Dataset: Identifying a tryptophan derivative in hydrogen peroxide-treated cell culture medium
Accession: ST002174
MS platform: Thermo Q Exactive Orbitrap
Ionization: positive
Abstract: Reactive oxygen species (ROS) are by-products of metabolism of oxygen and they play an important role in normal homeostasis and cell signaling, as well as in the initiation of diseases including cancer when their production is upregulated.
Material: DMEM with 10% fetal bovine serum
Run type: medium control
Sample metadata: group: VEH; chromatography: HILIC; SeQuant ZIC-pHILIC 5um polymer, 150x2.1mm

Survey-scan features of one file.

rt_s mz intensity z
924 220.925 3.3e4 -
926 306.075 4.6e4 -
926 189.134 4.4e4 -
927 309.085 9.1e4 1
927 333.073 7.1e4 -
930 236.072 2.5e4 -
934 134.118 5.3e4 -
934 365.678 2.8e4 2
938 212.038 5.0e4 -
938 164.930 3.1e4 -
940 145.985 7.9e4 -
941 203.006 7.6e4 -
942 201.972 3.3e4 -
942 82.014 2.6e4 -
949 601.077 5.1e4 -
953 273.155 3.8e4 -
955 142.948 6.8e4 -
955 217.950 3.8e4 -
956 165.070 3.7e4 -
959 218.984 4.6e4 -
960 212.151 4.9e4 -
962 203.150 2.7e5 1
967 82.014 2.7e4 -
976 223.954 2.7e4 -
977 212.139 2.8e4 -
978 164.128 3.5e5 1
983 235.080 3.8e4 -
987 250.050 1.0e5 -
992 166.064 1.2e5 -
992 145.013 2.7e4 -
994 179.128 5.8e4 -
994 357.248 4.7e4 -
1001 76.076 1.1e5 -
1005 189.159 1.2e5 1
1009 202.646 6.5e4 -
1028 82.014 2.5e4 -
1039 133.124 3.5e4 -
1039 136.107 2.9e4 -
1039 116.093 2.9e4 -
1041 138.114 1.3e5 -
1041 121.088 9.3e4 -
1042 134.094 1.1e5 -
1044 70.066 1.0e5 -
1044 117.068 7.4e4 -
1045 133.069 3.3e4 -
1045 116.048 2.8e4 -
1046 117.102 3.1e4 -
1048 82.014 2.8e4 -
1051 133.125 2.8e4 -
1052 72.081 1.8e5 -
1052 97.077 3.1e4 -
1053 125.038 2.1e5 -
1056 82.014 2.7e4 -
1059 181.030 2.6e4 -
1063 165.067 8.9e4 -
1063 145.014 2.7e4 -
1065 139.050 6.4e4 -
1066 216.631 1.2e5 2
1070 136.950 2.9e4 -
1074 165.142 7.3e4 -
1074 84.081 2.8e4 -
1076 162.125 3.4e4 -
1077 162.132 1.3e5 -
1077 194.153 3.7e4 -
1081 251.159 1.1e5 1
1085 123.594 5.1e4 -
1106 255.097 1.3e5 1
1106 123.055 1.1e5 -
1106 193.094 3.3e4 -
1114 186.944 7.0e4 -
1116 124.041 1.7e5 -
1116 122.006 1.6e5 -
1117 195.974 3.6e4 -
1117 144.950 2.6e4 -
1119 304.936 2.7e4 -
1123 137.071 2.3e5 -
1124 82.014 2.5e4 -
1133 139.050 5.7e4 -
1133 155.162 2.5e4 -
1134 147.145 1.5e5 -
1134 130.113 5.5e4 -
1134 147.015 3.1e4 -
1134 112.076 2.6e4 -
1135 226.085 8.8e4 1
1135 212.037 6.8e4 -
1135 102.092 5.9e4 -
1135 600.282 5.3e4 -
1135 155.091 4.2e4 -
1135 231.068 3.8e4 -
1137 129.102 2.0e5 -
1137 209.074 1.0e5 1
1137 212.149 7.0e4 -
1137 251.134 5.7e4 -
1137 249.066 4.4e4 -
1138 210.108 8.2e4 -
1138 267.112 6.1e4 -
1138 155.161 4.1e4 -
1139 212.151 7.1e4 -
1139 154.130 2.8e4 -
1141 191.102 3.2e5 1
1141 191.076 1.9e5 -
1141 406.188 1.3e5 2
1141 177.109 1.0e5 -
1141 366.214 8.4e4 -
1141 212.039 7.3e4 -
1141 148.110 6.5e4 -
1141 130.059 6.4e4 -
1141 199.116 5.5e4 -
1141 199.090 3.8e4 -
1141 266.078 3.7e4 -
1141 315.187 2.6e4 -
1142 225.051 4.5e4 -
1142 397.183 2.5e4 -
1144 147.080 1.7e5 -
1144 130.114 4.5e4 -
1144 155.162 3.3e4 -
1144 82.014 3.1e4 -
1145 154.123 1.0e5 -
1145 99.092 3.4e4 -
1146 128.071 4.0e4 -
1148 82.014 2.7e4 -
1156 147.080 6.1e4 -
1156 212.039 5.3e4 -
1160 82.014 2.7e4 -
1161 212.150 5.1e4 -
1177 175.160 3.6e4 -
1179 212.038 5.2e4 -
1182 124.041 1.8e5 -
1182 88.087 2.7e4 -
1188 175.160 2.0e5 -
1188 185.172 8.8e4 -
1188 138.105 2.9e4 -
1189 175.076 2.2e5 -
1190 82.014 3.3e4 -
1192 186.133 3.3e4 -
1192 145.013 2.7e4 -
1197 180.044 1.4e5 -
1198 116.071 2.0e5 -
1198 197.100 1.6e5 -
1198 386.205 6.3e4 -
1198 172.152 3.3e4 -
1198 237.080 3.0e4 -
1200 219.108 1.3e5 1
1200 158.092 1.1e5 -
1200 238.114 4.5e4 -
1201 130.097 1.8e5 -
1201 138.105 7.5e4 -
1201 187.131 6.3e4 -
1201 139.050 6.1e4 -
1201 219.082 4.6e4 -
1203 229.116 9.3e4 -
1203 207.109 8.6e4 -
1203 175.244 7.9e4 -
1203 185.263 5.3e4 -
1204 175.160 3.4e5 -
1204 185.172 2.2e5 -
1204 185.083 9.2e4 -
1205 174.992 8.3e4 -
1205 254.091 3.7e4 -
1205 155.981 3.0e4 -
1206 175.076 3.1e5 1
1206 184.130 2.5e5 -
1206 138.105 9.9e4 -
1206 122.084 6.8e4 -
1206 197.008 6.8e4 -
1206 167.103 6.0e4 -
1206 212.038 5.9e4 -
1206 396.214 3.7e4 -
1206 136.103 3.2e4 -
1206 82.014 3.2e4 -
1206 144.950 2.6e4 -
1208 127.098 5.4e4 -
1208 248.122 3.3e4 -
1208 229.090 3.1e4 -
1209 70.066 3.1e4 -
1209 202.179 2.7e4 -
1212 175.162 4.9e4 -
1213 175.161 2.3e5 1
1213 185.080 1.7e5 -
1214 223.944 2.9e4 -
1214 144.950 2.6e4 -
1214 150.112 2.5e4 -
1216 175.160 1.7e5 -
1216 212.149 4.9e4 -
1224 82.014 3.1e4 -
1229 175.159 7.1e4 -
1229 185.171 5.2e4 -
1239 212.039 5.7e4 -
1242 212.151 5.7e4 -
1242 145.014 2.5e4 -
1244 82.014 3.2e4 -
1254 146.165 5.2e4 -
1268 212.040 4.7e4 -
1283 82.014 2.8e4 -
1287 139.050 7.1e4 -
1287 145.108 4.0e4 -
1287 144.950 2.6e4 -
1289 166.980 2.9e4 -
1298 130.098 4.1e4 -
1314 212.151 5.5e4 -
1315 82.014 2.7e4 -
1319 351.936 2.7e4 -
1323 304.936 2.6e4 -
1334 375.936 2.7e4 -
1341 233.967 2.5e4 -
1347 378.899 2.5e4 -
1348 143.048 5.8e4 -
1348 140.021 3.9e4 -
1348 82.014 3.7e4 -
1350 116.002 8.0e4 -
1350 212.150 5.2e4 -
1351 212.038 5.5e4 -
1353 121.958 3.5e4 -
1358 157.028 4.2e4 -
1362 100.025 7.1e4 -
1362 301.146 5.7e4 -
1362 182.023 5.1e4 -
1369 174.001 3.9e4 -
1375 133.097 3.4e4 -
1376 292.074 4.7e4 1
1379 273.959 2.5e4 -
1397 157.170 2.3e5 -
1397 397.183 3.2e4 -
1398 197.016 1.0e5 -
1398 198.000 7.5e4 -
1401 406.188 1.5e5 -
1401 212.151 5.1e4 -
1404 193.094 5.5e4 -
1404 374.902 4.2e4 -
1404 297.959 3.3e4 -
1405 212.039 5.2e4 -
1411 164.920 8.9e4 -
1415 124.041 1.1e5 -
1415 139.050 7.1e4 -
1416 149.023 3.4e4 -
1420 296.925 2.6e4 -
1426 235.080 5.6e4 -
1427 124.041 9.8e4 -
1427 181.938 4.9e4 -
1427 121.966 3.5e4 -
1440 212.039 4.8e4 -
1443 119.040 2.6e5 -
1443 124.041 1.1e5 -
1443 120.024 8.8e4 -
1445 219.982 3.1e4 -
1447 212.151 5.0e4 -
1447 212.040 3.7e4 -
1448 250.050 1.5e5 -
1448 406.690 4.5e4 -
1452 124.042 1.0e5 -
1460 96.958 9.5e4 -
1460 78.956 4.2e4 -
1460 184.961 2.8e4 -
1461 162.929 1.9e5 -
1461 140.971 1.9e5 -
1461 144.927 1.7e5 -
1461 120.972 1.7e5 -
1461 203.955 8.7e4 -
1461 136.950 6.4e4 -
1461 164.930 3.2e4 -
1461 405.199 3.0e4 -
1461 102.034 2.7e4 -
1463 202.921 2.9e5 -
1463 186.944 2.6e5 1
1463 600.282 1.9e5 1
1463 582.271 1.9e5 1
1463 226.936 1.4e5 -
1463 252.915 8.8e4 -
1463 204.912 8.4e4 -
1463 206.943 7.6e4 -
1463 250.891 4.8e4 -
1463 228.231 4.3e4 -
1463 256.107 3.7e4 -
1463 228.950 3.0e4 -
1463 356.896 2.9e4 -
1463 107.967 2.7e4 -
1463 122.970 2.6e4 -
1465 253.923 6.1e4 -
1465 286.927 5.9e4 -
1465 464.843 5.1e4 -
1465 378.878 5.0e4 -
1465 270.884 4.7e4 -
1465 209.153 4.6e4 -
1465 294.905 3.1e4 -
1465 414.849 3.0e4 -
1465 242.913 2.7e4 -
1467 129.006 1.5e5 -
1467 250.932 4.0e4 -
1467 236.072 3.7e4 -
1469 296.050 7.7e4 -
1471 274.828 1.9e5 -
1471 495.882 1.1e5 -
1471 568.873 6.7e4 -
1471 398.871 5.8e4 -
1473 801.312 3.1e5 -
1473 706.338 2.5e5 -
1473 466.841 2.4e5 -
1473 519.836 2.1e5 -
1473 274.993 2.1e5 -
1473 561.828 2.1e5 -
1473 947.796 2.0e5 1
1473 129.007 1.9e5 -
1473 602.347 1.4e5 2
1473 129.059 1.3e5 -
1473 580.365 1.2e5 -
1473 790.821 1.1e5 -
1473 781.302 1.1e5 -
1473 932.701 1.0e5 -
1473 739.311 9.8e4 -
1473 433.881 8.8e4 -
1473 904.772 7.7e4 -
1473 677.311 7.7e4 2
1473 340.769 7.4e4 -
1473 628.312 7.3e4 -
1473 582.338 6.9e4 -
1473 864.813 6.4e4 -
1473 129.051 6.2e4 -
1473 518.366 5.5e4 -
1473 381.008 5.4e4 -
1473 157.078 4.8e4 -
1473 152.948 4.7e4 -
1473 208.883 4.1e4 -
1473 106.992 3.6e4 -
1473 115.403 3.4e4 -
1475 764.737 3.3e5 -
1475 759.321 3.2e5 2
1475 990.756 3.0e5 -
1475 633.348 2.8e5 -
1475 359.920 2.7e5 -
1475 209.972 2.6e5 -
1475 707.809 2.6e5 -
1475 605.791 2.4e5 -
1475 843.303 2.3e5 2
1475 928.756 2.2e5 -
1475 826.738 2.2e5 -
1475 603.818 2.0e5 -
1475 874.303 2.0e5 -
1475 644.338 1.9e5 -
1475 435.854 1.9e5 -
1475 466.854 1.7e5 -
1475 128.937 1.5e5 -
1475 443.903 1.5e5 -
1475 645.809 1.5e5 -
1475 583.809 1.5e5 -
1475 128.969 1.4e5 -
1475 128.847 1.3e5 -
1475 560.356 1.1e5 -
1475 655.330 1.1e5 -
1475 751.774 1.0e5 -
1475 711.755 9.1e4 -
1475 824.764 9.0e4 -
1475 958.785 8.5e4 -
1475 762.766 7.9e4 -
1475 128.935 7.7e4 -
1475 461.623 7.4e4 -
1475 276.939 7.2e4 -
1475 708.311 6.6e4 -
1475 129.056 6.4e4 -
1475 115.404 5.9e4 -
1475 186.936 5.9e4 -
1475 100.530 5.8e4 -
1475 279.253 5.7e4 -
1475 129.357 5.6e4 -
1475 105.988 5.6e4 -
1475 88.356 4.8e4 -
1475 128.851 4.8e4 -
1475 889.745 4.7e4 -
1475 540.346 4.5e4 -
1475 972.752 3.9e4 -
1475 69.812 2.7e4 -
1477 506.873 3.0e5 -
1477 274.990 2.6e5 -
1477 147.998 2.4e5 -
1477 718.801 2.4e5 -
1477 749.800 2.3e5 -
1477 812.303 2.1e5 -
1477 875.774 2.0e5 -
1477 104.009 2.0e5 -
1477 770.311 1.9e5 2
1477 128.900 1.6e5 -
1477 938.275 1.6e5 -
1477 854.294 1.5e5 2
1477 729.791 1.5e5 -
1477 896.284 1.4e5 2
1477 413.872 1.4e5 -
1477 297.009 1.4e5 -
1477 319.001 1.4e5 -
1477 954.682 1.4e5 -
1477 939.747 1.3e5 -
1477 813.773 1.2e5 -
1477 697.320 1.2e5 2
1477 572.818 1.1e5 -
1477 340.994 1.1e5 -
1477 771.782 1.1e5 -
1477 980.266 1.1e5 -
1477 444.904 1.0e5 -
1477 526.830 1.0e5 -
1477 317.915 8.9e4 -
1477 381.032 7.9e4 -
1477 970.746 7.9e4 -
